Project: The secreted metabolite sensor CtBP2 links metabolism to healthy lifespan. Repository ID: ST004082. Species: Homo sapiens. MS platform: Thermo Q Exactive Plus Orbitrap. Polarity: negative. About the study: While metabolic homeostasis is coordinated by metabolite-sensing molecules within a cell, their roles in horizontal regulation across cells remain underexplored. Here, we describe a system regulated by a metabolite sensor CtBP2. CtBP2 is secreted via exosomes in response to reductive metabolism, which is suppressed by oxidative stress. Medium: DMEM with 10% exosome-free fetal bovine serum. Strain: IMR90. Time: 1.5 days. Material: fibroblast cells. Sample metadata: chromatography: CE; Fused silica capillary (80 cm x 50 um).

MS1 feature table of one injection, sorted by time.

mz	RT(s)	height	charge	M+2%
290.967	600	5.3e4	1	6
853.052	600	5.0e4	-	-
134.047	600	3.6e4	-	-
427.018	600	2.6e4	-	-
87.009	600	2.4e4	-	-
85.029	600	1.2e4	-	-
808.063	600	1.1e4	-	-
545.980	600	8.4e3	-	-
643.957	600	8.2e3	-	-
741.933	600	6.8e3	-	-
538.035	600	6.7e3	-	-
448.003	600	5.3e3	-	-
817.930	600	1.5e4	-	-
171.027	600	5.4e3	-	-
534.076	601	5.2e3	-	-
174.947	602	3.9e4	-	-
176.936	602	3.5e4	-	-
380.543	603	1.8e4	-	-
229.012	604	6.2e4	1	2
76.970	604	1.6e4	-	-
154.947	604	4.9e3	-	-
326.988	604	2.2e4	1	-
424.965	604	2.0e4	1	-
73.029	604	1.5e4	-	-
522.942	604	8.0e3	-	-
402.994	608	1.4e5	1	2
289.511	608	6.1e4	2	-
677.003	608	5.2e4	1	6
359.989	608	3.3e4	1	-
774.981	608	2.8e4	1	-
175.025	608	1.8e4	1	-
155.002	608	1.3e4	-	-
200.994	608	5.6e4	1	-
323.028	608	4.5e4	1	-
113.024	608	1.7e4	-	-
192.337	608	1.4e4	3	-
872.958	608	9.0e3	1	-
267.507	608	8.0e3	2	-
970.936	608	7.5e3	1	-
601.008	608	6.1e3	1	-
201.495	608	5.4e3	2	-
76.970	609	1.7e4	-	-
176.936	610	3.2e4	-	-
219.062	611	1.9e4	1	-
75.561	611	1.9e4	-	-
352.890	612	5.9e3	-	-
94.981	612	4.7e4	-	-
108.996	612	4.2e4	-	-
144.992	612	5.1e3	-	-
76.970	613	1.7e4	-	-
216.928	613	1.0e4	-	-
194.988	613	6.3e3	-	-
334.879	613	1.7e4	1	-
292.914	613	9.0e3	-	-
608.835	613	6.1e3	-	-
296.044	613	5.9e3	-	-
80.963	613	5.5e3	-	-
610.799	614	3.2e4	-	-
586.854	614	1.8e4	-	-
510.858	614	6.6e3	-	-
254.913	614	6.4e3	-	-
96.960	614	5.0e4	-	-
512.822	614	2.3e4	-	-
96.960	615	4.1e4	-	-
236.902	615	1.3e4	-	-
686.039	615	5.0e3	-	-
108.996	616	4.3e4	1	-
488.877	616	3.1e4	-	-
76.970	616	1.9e4	-	-
342.516	616	8.0e3	2	-
684.830	616	5.7e3	-	-
94.981	617	5.4e4	-	-
176.936	617	3.9e4	-	-
194.946	618	2.6e5	-	-
174.947	618	4.5e4	-	-
76.970	618	1.9e4	-	-
432.856	618	9.6e3	-	-
201.017	618	6.4e3	-	-
94.980	618	5.2e4	-	-
261.072	620	4.2e4	1	-
359.049	620	5.9e3	-	-
457.026	620	4.9e3	-	-
371.538	620	2.8e5	2	-
744.083	620	9.6e4	1	6
842.062	620	2.2e4	1	7
940.037	620	8.1e3	1	-
420.526	620	7.9e3	-	-
555.993	622	6.5e3	-	-
76.970	623	1.8e4	-	-
864.903	625	8.9e3	-	-
221.006	625	6.7e3	-	-
739.919	625	5.2e3	-	-
815.914	626	2.8e4	-	-
767.427	626	6.3e3	-	-
505.988	626	5.9e3	-	-
832.466	626	2.5e4	1	-
543.965	626	1.4e4	1	-
260.488	627	2.7e5	1	-
220.505	627	3.8e4	-	-
260.989	627	2.8e4	2	-
766.925	627	1.8e4	1	-
881.456	627	1.7e4	1	-
930.443	627	1.5e4	1	-
620.461	627	1.5e4	-	-
669.449	627	1.1e4	2	-
979.434	627	1.0e4	-	-
832.968	627	9.2e3	-	-
718.437	627	8.5e3	-	-
260.986	627	6.0e3	-	-
1044.974	627	6.0e3	1	-
717.936	627	1.5e5	1	4
668.948	627	4.2e4	1	-
570.971	627	3.0e4	1	-
783.478	627	1.8e4	1	-
443.014	627	1.0e4	-	-
158.925	627	9.7e3	-	-
454.571	627	9.4e3	-	-
881.957	627	8.9e3	-	-
571.472	627	7.9e3	2	-
1028.420	627	7.9e3	1	-
532.967	627	7.6e3	2	-
783.980	627	7.1e3	2	-
80.963	627	7.1e3	-	-
930.945	627	6.4e3	-	-
79.773	627	5.5e3	-	-
362.050	628	3.1e4	1	-
320.461	628	1.3e4	2	-
301.483	628	1.3e4	2	-
641.942	628	1.1e4	1	-
271.472	628	1.0e4	-	-
463.986	628	8.3e3	-	-
200.501	628	5.3e3	-	-
603.974	628	4.8e3	-	-
630.950	628	4.7e3	-	-
913.891	628	1.0e4	1	-
388.065	628	7.0e3	-	-
78.960	628	6.6e3	-	-
402.010	629	5.8e4	1	3
75.561	629	1.8e4	-	-
499.987	629	1.0e4	-	-
322.044	629	6.9e3	-	-
597.964	629	5.2e3	-	-
94.980	632	4.8e4	-	-
314.905	632	7.6e3	-	-
510.858	632	5.9e3	-	-
352.890	632	5.8e3	-	-
683.018	632	4.7e3	-	-
512.822	633	2.1e4	1	-
586.854	633	1.8e4	-	-
432.856	633	8.9e3	-	-
414.845	633	6.6e3	-	-
174.947	633	4.1e4	-	-
488.877	633	2.7e4	-	-
194.937	633	1.7e4	-	-
257.078	633	1.2e4	1	-
412.882	633	6.7e3	-	-
610.799	634	2.6e4	1	-
334.879	634	1.5e4	1	-
236.902	634	1.1e4	-	-
216.928	634	9.3e3	-	-
292.914	634	8.8e3	-	-
108.996	635	3.6e4	-	-
598.948	637	2.1e4	1	6
402.994	637	1.4e5	1	3
500.971	637	3.8e4	1	6
76.970	638	1.7e4	-	-
897.896	638	9.2e3	-	-
323.028	638	1.4e4	1	-
848.908	638	5.5e3	-	-
359.989	638	5.0e3	-	-
200.994	639	1.6e4	-	-
158.924	639	1.7e4	-	-
799.919	640	3.4e4	1	-
750.931	640	1.2e4	-	-
77.996	640	6.3e3	-	-
76.970	640	1.8e4	-	-
426.006	640	7.8e3	-	-
506.019	640	4.8e3	-	-
78.957	641	1.6e4	-	-
134.047	641	1.1e4	-	-
614.949	641	1.1e4	-	-
723.923	641	8.4e3	-	-
252.496	641	5.7e3	-	-
603.939	641	5.0e3	-	-
408.002	642	6.6e3	-	-
410.027	642	4.8e3	-	-
322.003	642	8.0e3	-	-
528.973	642	6.6e3	-	-
293.986	643	5.4e3	-	-
176.935	644	1.8e4	-	-
312.463	644	1.2e4	-	-
517.473	644	1.2e4	-	-
80.963	644	1.1e4	-	-
489.993	644	1.1e4	-	-
392.903	644	7.9e3	-	-
158.921	644	6.6e3	-	-
857.965	644	7.3e4	1	-
906.452	644	6.6e4	-	-
524.961	644	2.0e4	-	-
565.961	644	1.9e4	-	-
